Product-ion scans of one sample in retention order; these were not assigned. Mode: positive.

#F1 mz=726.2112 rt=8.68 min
peak_mz	685.4342	686.4370	687.4384
Relative intensity	100.0	46.9	10.9

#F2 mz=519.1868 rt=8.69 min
peak_mz	191.0284	240.9505	247.0907	254.9803	278.1132	295.1133	332.7553	333.1620	369.7335	381.2607	383.1712	407.2401	408.2470	463.2922	472.8686	516.3849	517.2424	517.3715
Relative intensity	20.8	19.3	28.2	23.8	20.3	35.2	22.8	22.3	28.7	20.8	18.3	100.0	61.4	18.8	21.8	22.8	24.3	75.3

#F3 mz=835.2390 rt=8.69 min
peak_mz	111.0235	158.9651	169.1325	172.1088	173.0253	173.0774	175.0802	175.1275	177.1482	226.9507	311.9293	431.9145	437.8829	447.9059	678.5136	685.4327	831.5725	833.6104
Relative intensity	5.9	5.5	5.6	9.6	6.3	100.0	5.9	11.7	6.5	15.3	5.5	6.1	5.8	5.9	5.9	8.8	6.9	9.2

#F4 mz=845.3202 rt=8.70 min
peak_mz	137.1341	158.9701	182.1860	186.1248	187.0878	188.1564	261.0764	269.0968	279.0886	297.0971	305.1695	397.1225	561.3542	562.3425	673.4525	681.0667	734.5098	843.5578
Relative intensity	37.4	46.3	72.4	42.3	38.2	39.8	43.1	45.5	100.0	56.9	44.7	43.9	56.1	41.5	46.3	42.3	39.8	46.3

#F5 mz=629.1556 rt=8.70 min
peak_mz	129.9837	182.0586	218.9197	224.8728	301.2174	315.1927	317.9229	389.2297	500.7904	509.8321	520.6155	558.6649	595.3045	598.4164	625.9269	626.3751	626.4218	627.5231
Relative intensity	76.9	63.1	100.0	83.0	60.0	87.7	69.2	60.0	87.7	64.6	69.2	70.8	61.5	86.1	64.6	76.9	89.2	70.8

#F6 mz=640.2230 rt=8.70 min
peak_mz	115.1184	146.1169	149.8112	193.1109	216.9160	235.0676	243.0962	267.9650	283.2592	285.2719	312.2914	325.9037	337.2285	397.2653	569.3423	573.4432	584.9195	637.4159
Relative intensity	42.0	46.0	43.0	46.0	43.0	44.0	41.0	49.0	100.0	47.0	45.0	48.0	42.0	69.0	43.0	43.0	45.0	43.0

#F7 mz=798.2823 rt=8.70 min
peak_mz	108.0780	121.0898	129.9883	133.0719	134.0725	134.9982	136.0827	136.1120	137.1158	217.0508	265.9619	309.0990	358.1684	401.9481	457.4504	466.3106	466.8203	795.5554
Relative intensity	14.0	13.1	13.1	20.7	15.6	12.7	17.2	100.0	29.0	13.7	12.7	14.0	15.9	13.1	13.4	22.0	14.3	35.0

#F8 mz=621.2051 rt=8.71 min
peak_mz	102.0905	107.9704	113.0818	129.9871	158.9651	193.0888	211.0930	211.1190	281.0987	337.3711	368.1432	445.9326	456.3103	464.6855	553.3789	618.4257	619.3996	619.4377
Relative intensity	52.4	71.9	65.8	54.9	86.6	48.8	59.7	51.2	73.2	61.0	56.1	50.0	64.6	52.4	100.0	54.9	73.2	67.1

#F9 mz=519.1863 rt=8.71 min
peak_mz	122.0950	131.1641	142.0604	177.0106	199.0975	226.9489	250.0971	252.8777	295.1150	298.3401	381.2804	407.2359	408.2379	408.3017	475.3303	515.2710	517.3716	517.4645
Relative intensity	42.9	36.2	43.8	33.3	49.5	29.5	54.3	29.5	33.3	30.5	35.2	100.0	37.2	40.0	32.4	30.5	60.0	30.5

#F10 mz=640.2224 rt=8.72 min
peak_mz	121.0154	137.0014	149.0935	156.9491	283.2563	291.0628	311.2871	328.3121	371.1587	372.1562	391.3035	440.2144	445.7773	495.3052	606.4084	620.3925	636.9297	637.9096
Relative intensity	84.5	81.0	87.9	98.2	75.9	77.6	100.0	77.6	93.1	81.0	77.6	75.9	89.6	81.0	82.7	87.9	96.5	75.9

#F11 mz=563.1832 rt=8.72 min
peak_mz	150.0403	158.9643	185.1519	208.9501	217.0949	218.9169	226.9489	281.3043	282.2747	314.2078	357.1387	371.1523	373.3051	385.1726	449.3141	560.3600	560.4286	561.3964
Relative intensity	44.5	62.4	29.1	47.0	49.6	38.5	57.3	36.8	32.5	32.5	41.9	47.9	29.9	32.5	60.7	42.7	53.0	100.0

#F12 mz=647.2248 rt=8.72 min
peak_mz	104.9845	121.0128	123.0116	129.9861	137.0083	138.0025	171.0195	184.8851	197.0693	279.1568	381.1910	473.1014	509.5583	535.3365	541.3304	622.3920	644.8958	645.4764
Relative intensity	51.9	100.0	58.4	51.9	51.9	50.6	51.9	57.1	72.7	51.9	53.2	55.8	57.1	51.9	71.4	59.7	51.9	77.9

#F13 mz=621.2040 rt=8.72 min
peak_mz	137.0992	152.9998	155.0623	172.1223	216.9267	226.9459	311.2910	320.9466	329.2395	351.7192	409.2795	461.9569	485.3146	515.4066	586.8660	591.3538	619.4287	619.4990
Relative intensity	57.0	47.3	44.1	61.3	47.3	76.3	83.8	48.4	50.5	50.5	55.9	48.4	66.6	55.9	46.2	65.6	100.0	65.6

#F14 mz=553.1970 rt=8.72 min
peak_mz	109.0652	111.0382	184.8947	213.0060	297.2892	298.3502	311.3000	316.2255	321.1927	327.7534	333.1150	336.9181	369.1933	408.2816	487.2237	550.3231	550.6154	551.6242
Relative intensity	20.7	24.7	23.2	19.2	19.7	34.8	24.7	22.2	29.8	26.8	25.2	25.8	21.7	19.7	21.2	22.7	100.0	38.9

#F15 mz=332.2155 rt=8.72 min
peak_mz	115.0523	129.9906	200.1352	240.2688	241.2751	246.0876	252.0112	265.0961	302.1855	330.1394
Relative intensity	27.1	52.3	30.8	100.0	35.5	42.1	42.1	24.3	33.6	23.4

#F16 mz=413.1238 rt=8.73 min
peak_mz	105.0721	107.9705	116.0564	116.9730	152.9973	171.0169	172.1066	213.0844	247.1002	292.1878	301.1415	340.1479	352.3690	371.1470	371.1740	373.1706	410.4722	411.2871
Relative intensity	71.1	44.9	71.1	65.2	49.3	100.0	55.1	49.3	49.3	37.7	73.9	62.3	55.1	43.5	52.2	50.8	55.1	46.4

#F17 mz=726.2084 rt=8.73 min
peak_mz	685.4340	686.4376	687.4411
Relative intensity	100.0	37.4	13.5

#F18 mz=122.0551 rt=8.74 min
peak_mz	104.0507	106.0650	107.0721	120.0828
Relative intensity	22.3	100.0	80.0	26.5

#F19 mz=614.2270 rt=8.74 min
peak_mz	129.8592	158.9761	161.0626	226.9497	283.2625	284.2705	316.1323	317.1150	362.9498	372.1953	379.2047	412.9282	435.4550	502.3138	503.3127	577.3832	586.2982	611.9362
Relative intensity	40.2	41.1	36.6	39.3	58.1	39.3	42.0	40.2	37.5	42.0	42.9	39.3	39.3	100.0	74.1	40.2	36.6	39.3

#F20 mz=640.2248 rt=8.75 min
peak_mz	109.0737	137.0095	155.0254	171.0059	197.9749	255.2447	279.1639	283.2641	311.2950	312.2991	371.1616	372.1684	391.2807	391.3145	473.7616	476.0082	619.0410	637.4432
Relative intensity	35.9	68.3	39.4	33.8	33.1	30.3	30.3	70.4	100.0	33.8	31.0	37.3	30.3	31.7	31.0	33.8	40.1	31.7

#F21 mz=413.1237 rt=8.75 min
peak_mz	165.0168	170.9964	182.9920	183.0701	200.1214	225.0996	283.2691	297.2766	301.1427	302.1410	334.7922	357.1454	360.6670	382.1364	411.3241
Relative intensity	44.2	25.0	26.9	100.0	63.4	59.6	50.0	76.9	42.3	30.8	69.2	55.8	40.4	53.8	65.4

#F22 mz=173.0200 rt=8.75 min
peak_mz	99.0015	108.9199	130.0544	145.0773	146.0811	156.0741	157.0865	158.0960	159.0958	160.0966	171.1109
Relative intensity	37.6	17.3	29.3	24.8	30.1	28.6	54.9	26.3	100.0	55.6	25.6

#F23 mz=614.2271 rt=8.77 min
peak_mz	165.1370	174.1335	175.9478	189.0613	255.2284	255.9284	270.9808	283.2648	284.2684	317.0968	390.1898	502.3134	517.5189	521.4927	550.4260	611.4313	611.9280	612.1564
Relative intensity	13.7	17.0	11.9	23.5	11.6	12.2	14.0	12.5	13.1	16.7	40.5	100.0	16.1	13.7	17.3	21.1	25.6	11.9

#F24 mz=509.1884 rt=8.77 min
peak_mz	122.1148	133.0812	149.9185	179.0945	188.1484	264.0796	341.1766	357.1411	371.1565	371.2393	372.1448	373.1711	422.2124	435.2302	486.8681	506.3781	507.2908	507.3313
Relative intensity	41.2	41.2	49.0	53.9	41.2	34.3	40.2	35.3	78.4	45.1	71.6	41.2	33.3	49.0	49.0	42.1	61.8	100.0

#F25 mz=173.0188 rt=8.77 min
peak_mz	104.0546	108.8678	116.0471	117.9545	119.0573	129.0732	130.0678	131.0548	141.0541	142.0533	144.0780	146.0824	156.0800	157.0880	158.0932	159.0907	160.1032	171.1017
Relative intensity	36.7	50.0	46.7	22.2	22.2	45.6	32.2	46.7	55.6	45.6	51.1	100.0	44.4	62.2	37.8	51.1	83.3	46.7

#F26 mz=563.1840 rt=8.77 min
peak_mz	158.9577	174.0889	179.0714	204.9304	226.9540	274.1846	281.2834	283.2863	290.9067	313.2032	330.2407	371.1472	375.1957	485.8498	560.3649	560.4685	561.3542	561.3911
Relative intensity	76.1	50.0	48.9	50.0	100.0	44.3	44.3	47.7	48.9	45.5	48.9	85.2	48.9	57.9	51.1	54.5	84.1	100.0

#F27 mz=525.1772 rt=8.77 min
peak_mz	103.0419	175.0302	184.8898	189.0312	217.0891	252.8651	270.3030	279.1868	298.3471	359.1637	409.2796	416.2709	454.2086	457.3103	481.0841	510.3764	522.4977	523.5787
Relative intensity	39.7	43.4	100.0	44.6	44.6	48.2	43.4	43.4	48.2	56.6	48.2	49.4	59.0	57.8	42.2	42.2	43.4	60.2

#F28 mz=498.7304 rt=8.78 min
peak_mz	95.0866	116.0557	122.0994	129.9793	158.9301	158.9645	159.9705	168.9799	172.1115	226.9418	264.1831	310.2059	330.1684	357.1448	371.1779	400.6685	496.3315	496.8340
Relative intensity	72.6	54.8	52.4	45.2	63.1	82.1	51.2	44.0	54.8	100.0	44.0	52.4	58.3	52.4	72.6	53.6	79.8	46.4

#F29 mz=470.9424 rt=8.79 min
peak_mz	114.9924	116.0503	128.1428	142.0647	150.0304	172.1142	173.1126	173.1268	204.0915	205.0869	218.0694	227.1406	239.0470	239.0638	266.0072	268.0236	297.0213	307.1111
Relative intensity	15.4	71.0	21.2	10.7	10.4	100.0	11.6	11.6	14.8	16.5	10.4	11.6	22.9	12.2	11.3	13.3	11.3	10.7

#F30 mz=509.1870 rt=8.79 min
peak_mz	122.1015	155.0522	172.1174	198.1241	203.9058	226.2536	352.4285	371.0241	371.1454	371.1698	385.4067	420.4757	470.3313	476.8063	506.3338	507.1302	507.2691	507.3382
Relative intensity	40.9	36.6	31.2	34.4	37.6	37.6	31.2	31.2	38.7	46.2	34.4	44.1	32.2	38.7	63.4	35.5	39.8	100.0

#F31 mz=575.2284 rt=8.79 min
peak_mz	97.8717	129.9927	189.7979	220.0903	234.0768	243.9440	334.1835	351.1671	395.2565	463.3026	464.2997	464.3593	509.3422	571.9903	572.4235	573.3400	573.3753	573.4235
Relative intensity	36.4	28.5	29.8	29.8	28.5	28.5	32.5	29.1	30.5	100.0	35.1	28.5	31.1	32.5	29.8	29.8	49.0	63.6

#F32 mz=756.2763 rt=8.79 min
peak_mz	209.0679	228.1326	265.9536	274.1429	288.1565	362.9451	420.9125	426.4635	535.3245	575.6948	584.3883	644.4109	647.4294	647.4357	647.4711	685.4326	696.5135	698.5319
Relative intensity	50.0	76.4	72.5	66.7	64.7	55.9	51.0	49.0	92.1	53.9	53.9	100.0	88.2	63.7	65.7	72.5	58.8	51.0

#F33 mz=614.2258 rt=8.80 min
peak_mz	120.9869	173.0739	182.1552	226.0441	243.9471	265.9618	284.2760	349.1593	385.2973	390.1765	502.2948	547.3712	553.3757	611.3734	611.4229	611.4751	611.9202	612.3915
Relative intensity	78.9	76.9	94.2	75.0	75.0	73.1	92.3	75.0	76.9	80.8	94.2	84.6	78.9	100.0	84.6	84.6	98.1	84.6

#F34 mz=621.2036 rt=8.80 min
peak_mz	184.9027	200.9467	216.9305	226.1429	242.9689	262.8743	311.3037	371.0970	528.4600	579.1813	580.3116	618.3996	618.4614	618.4998	618.6235	619.3188	619.3996	619.4415
Relative intensity	47.1	49.4	46.0	48.3	50.6	51.7	55.2	62.1	56.3	55.2	47.1	54.0	58.6	49.4	51.7	65.5	100.0	81.6

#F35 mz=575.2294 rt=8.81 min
peak_mz	158.9628	168.9309	221.0395	241.0096	247.1443	282.2649	333.1651	342.8258	351.1828	367.7390	430.7123	463.3025	464.3043	465.3145	511.8391	516.3835	531.8935	573.4210
Relative intensity	17.8	17.8	17.8	19.5	19.9	17.8	26.1	23.6	24.5	22.4	21.2	100.0	41.9	19.5	21.2	19.9	19.1	40.2

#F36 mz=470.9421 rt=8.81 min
peak_mz	101.0236	106.0128	111.9062	116.0545	130.9888	160.0059	170.0087	172.1151	173.1180	202.0630	239.0539	270.0252	311.2868	323.1077	331.1675	469.3055	469.3624	469.4063
Relative intensity	10.5	13.1	9.7	47.3	9.1	9.5	10.8	100.0	17.1	9.1	13.1	9.3	10.3	13.9	12.0	8.9	14.8	10.1

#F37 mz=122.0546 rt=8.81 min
peak_mz	106.0647	107.0700	108.0781	116.9430
Relative intensity	100.0	59.0	25.0	11.3

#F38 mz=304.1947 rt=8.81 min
peak_mz	142.0961	146.8590	156.1772	212.2375	233.1889	248.1277	249.1414	287.1612	289.1309	290.1843
Relative intensity	27.5	13.8	18.9	100.0	8.2	20.4	15.3	20.4	15.8	12.2

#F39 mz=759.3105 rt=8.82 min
peak_mz	199.9355	216.0875	226.9481	229.0378	246.1496	282.9508	338.8721	351.0928	406.1814	424.1985	535.3316	584.3757	645.4197	647.4497	648.4531	649.4610	756.5321	757.5314
Relative intensity	35.3	33.8	61.2	33.8	38.8	34.5	35.3	43.2	37.4	52.5	53.2	57.6	36.0	97.2	100.0	43.2	68.3	79.9

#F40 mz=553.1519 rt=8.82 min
peak_mz	109.0650	118.1125	125.0509	184.0542	201.0148	369.2061	385.1518	409.4047	441.2240	442.2210	443.2200	497.2776	498.2837	499.2735	550.6231	550.8187	551.3575	551.6265
Relative intensity	23.4	20.9	22.2	21.3	20.5	32.2	24.7	18.4	19.7	19.3	20.5	100.0	39.3	23.9	98.3	21.3	59.4	97.5

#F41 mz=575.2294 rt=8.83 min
peak_mz	182.1046	192.0507	226.0686	335.9513	345.0961	351.1765	352.1743	363.1622	371.1694	463.3009	464.3094	465.3041	496.1613	503.5746	510.1389	563.4795	573.4178	573.4359
Relative intensity	8.8	10.5	8.0	8.3	8.5	24.1	10.6	8.2	11.5	100.0	48.4	8.5	8.8	8.2	7.9	8.5	9.0	10.0

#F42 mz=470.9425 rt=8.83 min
peak_mz	97.9409	116.0530	117.0527	128.1474	156.8272	158.9690	172.1152	173.1201	185.1170	192.9841	196.9777	239.0593	319.2131	385.1777	413.2315	455.3340	469.3123	469.3622
Relative intensity	8.7	66.4	7.7	8.7	7.9	9.1	100.0	15.9	9.1	7.5	7.7	7.9	8.7	8.3	7.9	9.1	10.1	11.8

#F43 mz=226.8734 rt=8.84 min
peak_mz	101.0497	154.0654	155.0799	155.8740	158.0959	169.0707	171.0771	171.1031	185.1089	196.0987	197.0447	197.0988	198.1120	209.1064	210.1179	212.1304	223.1158	225.1270
Relative intensity	31.5	27.8	26.9	58.3	35.2	41.7	52.8	40.7	28.7	42.6	35.2	100.0	58.3	36.1	40.7	39.8	41.7	65.7

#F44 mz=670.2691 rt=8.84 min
peak_mz	129.9863	179.1063	197.9782	210.9605	265.9610	283.2668	311.2944	334.1271	446.2445	447.2360	460.4958	475.1098	530.2473	558.3749	654.0876	667.5356	667.9597	668.6235
Relative intensity	39.4	46.5	44.1	43.3	64.5	88.1	74.0	77.1	47.2	35.4	36.2	37.8	50.4	100.0	36.2	62.2	42.5	48.8

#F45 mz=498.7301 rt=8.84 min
peak_mz	128.9513	158.9639	161.0146	165.0935	226.9539	237.1844	239.1502	243.1061	251.0931	262.8653	283.2691	285.9418	353.2967	390.2522	449.5385	459.4201	461.7609	496.3274
Relative intensity	63.9	55.8	62.3	100.0	42.6	27.9	78.7	52.4	32.8	75.4	63.9	67.2	77.1	68.8	21.3	13.1	21.3	73.8

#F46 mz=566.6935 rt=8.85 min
peak_mz	107.0441	128.9197	135.0055	158.9647	181.0520	226.9550	228.1261	297.2896	299.1249	325.1647	333.1591	430.3120	452.4421	488.2619	509.4236	523.2766	563.3776	564.3677
Relative intensity	29.0	27.6	32.9	100.0	36.2	25.0	25.0	28.3	27.0	25.7	25.7	28.3	29.0	36.2	29.0	30.3	69.7	34.2

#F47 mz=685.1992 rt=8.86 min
peak_mz	122.0953	150.0455	226.9536	231.0968	240.1516	309.0182	311.2928	312.3027	354.8398	368.8929	392.3192	515.9996	524.5022	585.8744	639.3946	667.4919	675.7963	683.4365
Relative intensity	49.5	45.4	49.5	51.5	51.5	44.3	85.6	47.4	48.5	44.3	45.4	47.4	44.3	50.5	47.4	55.7	44.3	100.0

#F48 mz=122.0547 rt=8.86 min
peak_mz	103.9553	105.9535	106.0652	107.0482	107.0737	120.0848
Relative intensity	18.1	17.3	100.0	15.2	28.4	24.7

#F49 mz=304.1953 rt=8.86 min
peak_mz	136.1085	151.1642	198.0742	212.2334	213.2493	220.1174	234.0196	234.1079	242.7804	268.0178	277.1757
Relative intensity	18.1	12.0	17.3	100.0	11.6	15.7	11.6	18.1	15.7	14.1	13.7

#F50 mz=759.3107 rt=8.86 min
peak_mz	158.9580	165.8078	175.0305	202.1538	209.0771	226.9448	321.1585	535.3159	535.3503	536.3323	537.3472	647.4406	648.4480	721.2542	756.5250	757.0344	757.4554	757.5460
Relative intensity	32.0	17.0	16.0	19.7	20.1	23.1	18.0	23.5	30.9	18.0	21.8	56.1	17.3	17.0	37.4	18.0	24.5	100.0

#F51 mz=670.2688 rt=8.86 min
peak_mz	107.9665	128.0039	158.9640	226.9489	283.2590	311.2881	384.3848	396.7111	428.2351	446.2495	504.3164	558.3744	559.3857	560.3894	561.4094	658.8813	666.6181	667.1335
Relative intensity	23.5	28.9	23.0	23.5	54.4	30.9	26.9	24.0	35.3	30.9	26.0	100.0	58.8	35.8	25.0	24.0	35.8	24.5

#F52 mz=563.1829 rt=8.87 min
peak_mz	137.1321	137.9701	158.9616	204.9108	226.9539	267.1583	281.2982	283.2860	299.3488	330.2413	336.6741	343.2574	459.1345	482.6621	497.3414	561.2189	561.3274	561.3918
Relative intensity	39.6	37.6	99.0	34.6	93.0	35.6	84.1	35.6	33.7	40.6	48.5	39.6	53.5	42.6	35.6	36.6	37.6	100.0

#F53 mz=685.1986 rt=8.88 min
peak_mz	149.0429	240.1009	243.9481	259.9118	278.1311	312.3050	335.0987	342.7086	357.0669	372.2534	461.2870	482.2955	510.8456	577.3840	649.8351	657.7229	673.0267	683.4301
Relative intensity	74.3	83.4	63.6	63.6	66.7	77.3	83.4	72.8	66.7	72.8	65.2	69.7	78.8	68.2	65.2	71.2	71.2	100.0

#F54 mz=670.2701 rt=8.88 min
peak_mz	120.9742	175.9536	226.9477	259.1263	283.2610	284.2633	311.2931	312.2860	334.1292	428.2385	446.2545	558.3788	559.3879	560.3996	567.7498	592.5478	668.4313	668.5594
Relative intensity	24.2	23.2	68.7	23.2	47.5	42.9	74.7	32.3	59.6	57.6	65.1	100.0	55.0	42.4	27.3	24.2	41.9	26.8

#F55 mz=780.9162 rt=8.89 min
peak_mz	120.0805	122.0981	123.0929	137.0460	158.9646	184.8899	209.0831	226.9488	246.1446	291.8894	301.0699	313.1126	353.1439	362.9276	371.1560	456.1504	471.1105	776.8164
Relative intensity	62.0	53.2	54.4	58.3	100.0	54.4	55.7	60.8	67.1	57.0	57.0	53.2	51.9	54.4	58.3	62.0	59.5	63.3

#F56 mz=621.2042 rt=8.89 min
peak_mz	106.9475	197.9820	211.0678	309.3258	317.0517	340.3430	340.3542	393.2150	488.2758	532.7533	535.4118	608.3429	612.8428	617.7550	618.4072	619.4039	619.4601	619.6115
Relative intensity	65.6	90.2	67.2	72.1	68.9	68.9	59.0	72.1	63.9	77.1	100.0	63.9	83.6	63.9	63.9	78.7	72.1	62.3

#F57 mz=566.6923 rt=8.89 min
peak_mz	117.0724	122.0910	136.0831	149.0235	158.9637	159.9710	162.0494	181.0455	226.9543	321.1778	333.0724	339.9288	436.7524	563.3736	563.5772	563.8630	564.3263	564.3710
Relative intensity	33.8	23.6	21.7	34.4	100.0	34.4	22.3	53.5	98.1	24.2	22.3	29.3	22.3	65.6	25.5	27.4	24.8	51.0

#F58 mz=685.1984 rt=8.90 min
peak_mz	133.0998	184.8870	226.9456	244.9436	249.1636	283.2673	311.2925	312.2941	325.8399	371.1594	550.0348	557.2043	598.4179	656.4569	666.7877	682.5235	683.4094	683.4453
Relative intensity	50.6	54.0	62.1	48.3	51.7	100.0	48.3	92.0	48.3	48.3	49.4	52.9	49.4	50.6	52.9	52.9	98.8	71.2

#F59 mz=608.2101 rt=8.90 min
peak_mz	129.9878	135.0009	142.1580	198.9969	220.1057	221.0879	265.9625	297.1113	301.0184	315.0602	317.0514	317.1754	334.0710	335.0669	335.8930	564.2780	565.2604	605.4297
Relative intensity	41.5	30.0	32.2	30.0	31.1	26.8	27.9	29.5	100.0	37.2	91.3	29.5	37.7	47.5	27.9	32.8	55.7	57.9

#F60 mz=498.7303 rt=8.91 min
peak_mz	135.9716	158.9650	177.0533	184.9763	199.1657	201.8652	204.0911	215.0971	226.9487	228.9446	283.2625	285.0306	297.1319	322.8899	433.2567	440.4366	442.3810	495.8334
Relative intensity	47.0	100.0	35.9	43.6	35.0	39.3	35.9	30.8	42.7	33.3	30.8	29.1	41.9	47.9	31.6	36.7	41.0	32.5

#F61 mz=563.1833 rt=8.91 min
peak_mz	127.8531	139.0710	158.9670	173.0796	203.1256	219.1029	226.9478	272.1620	281.2953	282.2778	283.8625	284.1039	355.7589	430.2626	465.2489	532.2934	559.3816	561.3936
Relative intensity	38.3	47.0	46.1	37.4	42.6	32.2	100.0	32.2	40.0	42.6	47.0	44.3	40.0	41.7	42.6	44.3	47.8	58.3

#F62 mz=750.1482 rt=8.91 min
peak_mz	129.9863	133.0838	191.1004	226.9623	253.0681	259.9179	321.2540	548.4163	673.3822	686.4375	693.3525	695.3306	709.3804	710.3754	711.3772	711.4634	712.3766	747.2204
Relative intensity	28.8	15.9	18.6	32.9	23.0	18.0	17.3	22.0	17.3	22.4	18.0	20.3	75.9	50.5	100.0	16.9	31.5	21.4

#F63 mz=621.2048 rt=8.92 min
peak_mz	108.0824	129.9881	158.9580	168.9388	173.1137	184.9817	226.9544	240.9666	316.0669	337.2038	340.3611	349.1752	437.2013	503.5256	564.5621	617.3982	618.4666	618.6500
Relative intensity	79.6	83.3	70.4	70.4	83.3	75.9	100.0	75.9	79.6	90.8	74.1	72.2	72.2	70.4	85.2	70.4	74.1	81.4

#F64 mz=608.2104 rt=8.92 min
peak_mz	129.9860	192.1468	226.9518	237.1081	299.0589	316.0873	317.0287	317.0550	319.0307	320.0344	325.1497	335.0653	497.4556	564.2760	565.2706	566.2638	605.4120	606.4208
Relative intensity	50.3	31.7	30.5	31.7	46.7	34.7	65.9	77.2	34.1	41.3	31.1	100.0	32.3	46.1	85.0	38.9	64.7	42.5

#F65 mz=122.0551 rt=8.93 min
peak_mz	106.0650	107.0728	108.0763
Relative intensity	49.3	100.0	17.4

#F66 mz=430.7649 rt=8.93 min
peak_mz	100.0417	158.9604	162.9317	226.9507	309.2845	310.2723	311.2956	312.2962	354.1532	389.2847	428.3195	428.4141	429.1982
Relative intensity	17.6	75.9	40.7	59.3	28.7	27.8	100.0	31.5	13.0	37.0	35.2	38.0	36.1

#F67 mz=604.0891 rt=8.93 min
peak_mz	135.0862	158.9626	226.9460	262.9325	297.1049	299.0205	315.0573	316.0536	333.0668	335.0600	335.1060	449.1958	521.2183	563.2667	564.2823	565.2715	566.2712	601.4627
Relative intensity	15.4	15.1	22.6	14.1	16.1	25.4	100.0	28.0	63.1	37.7	15.1	14.4	29.5	49.5	42.8	28.2	13.8	15.1

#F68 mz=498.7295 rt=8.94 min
peak_mz	110.9480	129.9951	130.9863	158.9642	172.1118	215.9585	226.9492	228.9561	293.9662	313.0023	330.1718	371.1546	445.2856	492.6951	496.1957	496.2755	496.3509	496.5061
Relative intensity	37.1	36.4	34.1	100.0	31.8	29.5	47.7	33.3	31.8	21.2	27.3	28.0	21.2	22.0	20.5	33.3	31.8	32.6

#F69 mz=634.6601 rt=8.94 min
peak_mz	129.9905	141.1533	156.9889	158.9672	193.0860	213.1191	226.9188	226.9539	252.1122	311.2925	406.3011	418.2538	474.3162	475.3214	530.3574	531.3924	598.4014	599.4247
Relative intensity	26.2	30.2	29.1	40.7	25.6	27.3	31.4	100.0	26.2	44.2	27.9	27.9	34.9	25.6	28.5	28.5	30.8	26.2

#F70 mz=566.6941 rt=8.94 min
peak_mz	122.0972	132.9159	158.9635	162.0132	172.1144	226.9503	258.2258	271.1477	282.9337	369.2094	407.1400	481.1755	532.8603	545.9288	563.3729	563.6768	564.3735	564.4594
Relative intensity	30.8	31.5	81.8	39.2	30.1	98.6	34.3	39.9	27.3	35.7	29.4	39.2	40.6	28.7	41.3	33.6	100.0	30.1

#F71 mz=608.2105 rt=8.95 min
peak_mz	226.9526	239.1099	299.0282	301.0226	315.0581	317.0541	333.0660	335.0596	336.0749	501.1516	503.2077	538.4033	564.2658	565.2571	566.2748	576.7704	605.4261	606.4155
Relative intensity	25.4	27.3	28.8	33.6	29.7	55.6	26.8	58.0	45.4	26.8	27.8	26.8	32.7	100.0	53.2	28.8	28.8	63.9

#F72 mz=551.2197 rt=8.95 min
peak_mz	105.9390	107.9664	121.8994	297.3304	298.3483	299.3277	300.0340	311.2891	369.1913	419.2120	436.6888	463.2840	466.2575	485.2928	519.3497	526.1161	548.3112	548.6034
Relative intensity	36.9	41.1	56.9	60.0	100.0	41.1	40.0	59.0	47.4	42.1	40.0	40.0	47.4	44.2	51.6	43.1	57.9	41.1

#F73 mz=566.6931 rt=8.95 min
peak_mz	122.1016	124.9685	158.9621	191.0808	197.9899	212.2427	226.9527	228.9545	252.1282	300.9690	311.3006	315.0623	319.0531	430.1257	507.4266	563.3803	564.3833	564.5989
Relative intensity	27.0	30.7	63.2	34.4	30.7	27.0	100.0	22.7	25.1	22.7	26.4	22.1	22.7	31.3	23.3	95.1	96.3	24.5

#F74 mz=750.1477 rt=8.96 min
peak_mz	318.8891	597.2927	653.3127	654.3119	654.3422	693.3465	694.3571	695.3499	696.3631	697.3585	709.3773	710.3794	711.3806	711.4568	712.3798	713.3644	713.5872	747.6762
Relative intensity	7.4	7.7	8.5	12.0	7.6	19.2	16.2	14.4	7.1	7.9	100.0	59.1	43.9	8.8	19.8	10.7	7.7	7.4

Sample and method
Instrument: maXis
Sample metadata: run type: standard; material: natural product library compound MLS001158092; method: Bruker maXis qTOF, positive ESI, C18 reversed phase LC-MS/MS
Dataset: NIH Natural Products Library
